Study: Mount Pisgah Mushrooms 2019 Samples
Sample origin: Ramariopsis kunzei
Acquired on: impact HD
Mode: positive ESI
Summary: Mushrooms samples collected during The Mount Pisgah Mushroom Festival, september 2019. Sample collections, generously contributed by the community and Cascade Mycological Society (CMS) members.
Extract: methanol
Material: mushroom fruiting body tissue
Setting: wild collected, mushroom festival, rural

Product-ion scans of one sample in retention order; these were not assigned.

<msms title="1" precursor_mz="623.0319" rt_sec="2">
<moz>289.9297 331.9431 351.9530 353.9482 393.9633 413.9706 415.9654 455.9822 457.9796 475.9885 477.9850 540.0045 541.0074 558.0162 623.0320</moz>
<abundance>4 8 5 4 14 10 8 14 4 16 28 74 9 23 100</abundance>
</msms>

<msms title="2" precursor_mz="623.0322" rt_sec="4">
<moz>125.9678 289.9317 331.9436 351.9507 353.9452 393.9634 413.9693 415.9648 455.9833 475.9882 477.9856 540.0043 541.0042 558.0152 623.0319</moz>
<abundance>4 6 9 8 4 16 12 12 17 18 36 81 10 27 100</abundance>
</msms>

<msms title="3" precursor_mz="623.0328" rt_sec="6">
<moz>269.9233 289.9322 331.9446 351.9496 393.9629 395.9635 413.9702 415.9662 455.9833 457.9790 475.9899 477.9849 540.0036 541.0062 558.0158 623.0319</moz>
<abundance>4 5 8 6 17 4 12 11 16 5 17 32 83 10 28 100</abundance>
</msms>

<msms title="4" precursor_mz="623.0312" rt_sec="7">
<moz>287.9376 289.9319 331.9447 351.9532 393.9642 413.9732 415.9669 455.9816 457.9781 475.9908 477.9858 540.0047 541.0082 558.0159 623.0314</moz>
<abundance>4 6 6 7 17 10 8 13 4 16 26 76 8 26 100</abundance>
</msms>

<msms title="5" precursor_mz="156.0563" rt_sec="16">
<moz>81.0174 82.0252 83.0322 84.0355 93.0181 95.0340 110.0466 111.0505</moz>
<abundance>11 20 39 5 35 12 100 8</abundance>
</msms>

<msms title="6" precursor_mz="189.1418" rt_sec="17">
<moz>67.0258 70.0355 84.0534 85.0562 130.0636 144.1160 189.1402</moz>
<abundance>6 5 100 6 16 12 7</abundance>
</msms>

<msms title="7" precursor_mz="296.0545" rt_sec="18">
<moz>84.0168 84.0528 86.0681 98.0327 102.0293 104.0815 130.0282 131.0290 147.0553 148.0378 193.0827 216.1075 223.0940 236.9771 241.1051 242.1070 259.1108 296.0538</moz>
<abundance>22 11 14 13 14 100 56 9 16 38 19 9 13 19 8 9 14 17</abundance>
</msms>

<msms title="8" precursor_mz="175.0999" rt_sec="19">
<moz>70.0363 71.0392 85.0019 97.0399 113.0470 114.0304 116.0456 117.0306 130.0748 159.0577 175.1012</moz>
<abundance>100 7 7 6 25 10 11 6 12 10 9</abundance>
</msms>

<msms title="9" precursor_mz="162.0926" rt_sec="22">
<moz>77.0110 85.0013 91.0275 95.0231 102.0661 103.0143 103.0696 104.0164 105.0197 119.0253 123.0204 162.0924</moz>
<abundance>19 59 15 41 74 57 5 5 14 11 18 100</abundance>
</msms>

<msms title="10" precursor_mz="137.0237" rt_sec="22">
<moz>65.0097 77.0110 82.0129 91.0277 91.9980 92.0310 94.0140 105.0192 107.0240 110.0098 117.0325 119.0114 137.0234</moz>
<abundance>8 5 4 100 5 8 6 5 45 24 6 40 42</abundance>
</msms>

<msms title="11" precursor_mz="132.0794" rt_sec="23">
<moz>69.0403 86.0695 87.0729</moz>
<abundance>17 100 10</abundance>
</msms>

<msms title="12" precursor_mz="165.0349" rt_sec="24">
<moz>65.0094 77.0105 78.0165 91.0282 95.0232 103.0284 105.0199 119.0253 123.0210</moz>
<abundance>7 24 4 27 100 7 17 35 26</abundance>
</msms>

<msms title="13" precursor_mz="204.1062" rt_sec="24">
<moz>84.0539 85.0011 86.0050 86.0690 87.0714 129.0579 144.0808 204.1075</moz>
<abundance>13 100 11 20 5 6 10 6</abundance>
</msms>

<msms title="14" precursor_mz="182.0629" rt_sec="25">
<moz>77.0103 91.0275 92.0312 95.0231 105.0199 107.0243 109.0389 118.0412 119.0258 120.0298 123.0208 136.0536 137.0571 147.0223</moz>
<abundance>9 100 8 43 5 15 4 8 54 5 50 69 6 7</abundance>
</msms>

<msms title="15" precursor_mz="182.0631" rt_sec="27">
<moz>77.0111 91.0278 92.0303 95.0225 105.0167 107.0246 110.0107 119.0263 120.0307 123.0202 135.0080 136.0540 137.0586 147.0239 180.0687</moz>
<abundance>11 100 7 26 7 16 6 65 5 56 7 57 14 8 15</abundance>
</msms>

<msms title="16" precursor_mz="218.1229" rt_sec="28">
<moz>84.0535 85.0012 130.0428 144.0805 158.0412 159.0443 218.1219</moz>
<abundance>16 100 8 13 5 5 6</abundance>
</msms>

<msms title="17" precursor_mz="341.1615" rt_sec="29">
<moz>84.0169 121.0416 124.0537 129.0427 130.0260 138.0706 150.0694 162.0712 163.0560 177.0719 180.0810 189.0845 217.0822 228.0853 245.1136 273.1114 274.0956 291.1222</moz>
<abundance>20 17 17 20 32 62 23 100 59 51 21 22 45 36 47 38 17 44</abundance>
</msms>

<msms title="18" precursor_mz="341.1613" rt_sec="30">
<moz>106.0395 110.0462 121.0398 130.0280 134.0741 135.0583 136.0532 138.0693 162.0716 163.0557 177.0738 189.0851 194.0995 217.0806 228.0868 245.1140 273.1095 291.1222</moz>
<abundance>22 15 24 45 14 18 17 55 100 33 42 29 22 44 44 58 37 25</abundance>
</msms>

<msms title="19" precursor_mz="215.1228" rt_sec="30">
<moz>70.0353 71.0401 72.0519 84.0534 84.9320 85.0007 86.0658 116.0466 138.0787 182.0768</moz>
<abundance>25 4 45 9 5 23 5 100 4 4</abundance>
</msms>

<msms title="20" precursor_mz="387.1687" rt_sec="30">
<moz>124.0524 129.0427 130.0272 134.0737 138.0688 145.0445 150.0699 151.0550 152.0864 162.0717 163.0546 178.0689 180.0830 181.0858 245.1135 291.1207 309.1329 327.1434</moz>
<abundance>49 14 30 14 24 14 24 16 26 100 58 12 100 20 14 62 25 39</abundance>
</msms>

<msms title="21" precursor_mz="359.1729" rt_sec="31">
<moz>84.0168 124.0522 130.0272 135.0583 138.0694 150.0703 162.0714 163.0557 168.0829 177.0725 180.0834 194.1004 217.0810 228.0872 245.1141 273.1106 291.1220 309.1338</moz>
<abundance>32 31 47 29 47 86 100 74 24 30 47 32 31 21 51 34 59 29</abundance>
</msms>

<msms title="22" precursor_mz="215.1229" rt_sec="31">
<moz>70.0359 72.0518 84.0540 84.9338 85.0003 86.0712 116.0470 182.0722 213.0544</moz>
<abundance>31 51 6 4 9 4 100 5 4</abundance>
</msms>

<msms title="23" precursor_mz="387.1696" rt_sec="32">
<moz>84.0171 86.0696 120.0573 124.0524 129.0430 130.0252 134.0746 138.0694 150.0743 152.0853 162.0712 163.0551 166.0670 180.0834 273.1110 291.1212 309.1326 327.1441</moz>
<abundance>16 11 100 27 11 18 12 16 11 23 57 34 48 71 18 32 16 33</abundance>
</msms>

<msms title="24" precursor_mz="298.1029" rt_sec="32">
<moz>120.0565 135.0067 136.0517 137.0238 149.0252 152.0356 153.0370 166.0532 167.0359 167.0572</moz>
<abundance>13 9 7 5 7 100 5 57 4 6</abundance>
</msms>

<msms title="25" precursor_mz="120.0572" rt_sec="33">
<moz>77.0104 78.0156 91.0276 92.0321 95.0230 102.0206 103.0288 104.0326 105.0195 118.0406 120.0566</moz>
<abundance>53 4 42 4 21 8 100 10 29 9 15</abundance>
</msms>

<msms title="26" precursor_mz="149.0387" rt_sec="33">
<moz>77.0094 78.0141 79.0268 80.0309 84.0177 91.0280 92.0270 93.0416 95.0232 103.0289 104.0323 105.0198 106.0223 107.0231 134.0153</moz>
<abundance>30 13 16 7 9 25 4 7 16 100 5 35 6 12 6</abundance>
</msms>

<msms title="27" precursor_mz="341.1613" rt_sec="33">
<moz>84.0171 120.0571 129.0425 130.0278 135.0583 136.0561 138.0706 162.0713 163.0554 166.0684 177.0725 189.0833 194.0997 217.0807 228.0874 245.1144 273.1110 291.1222</moz>
<abundance>25 48 25 31 20 18 27 100 53 19 38 23 15 47 34 54 35 37</abundance>
</msms>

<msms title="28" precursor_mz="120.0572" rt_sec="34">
<moz>65.0102 77.0103 78.0138 91.0279 95.0232 102.0203 103.0292 104.0327 105.0196 106.0228 118.0408 120.0574</moz>
<abundance>5 45 4 42 22 8 100 11 38 5 8 17</abundance>
</msms>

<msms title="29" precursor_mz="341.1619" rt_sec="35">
<moz>84.0175 120.0573 129.0428 130.0266 135.0572 138.0684 150.0713 162.0714 163.0549 172.0556 177.0716 189.0824 194.1013 217.0795 228.0862 245.1134 273.1102 291.1218</moz>
<abundance>19 26 16 39 22 45 17 100 53 18 31 30 16 28 40 52 36 29</abundance>
</msms>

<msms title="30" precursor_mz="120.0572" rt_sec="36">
<moz>77.0104 91.0275 93.0456 95.0225 102.0215 103.0285 104.0316 105.0195 118.0425 120.0570</moz>
<abundance>56 51 5 17 7 100 13 28 10 10</abundance>
</msms>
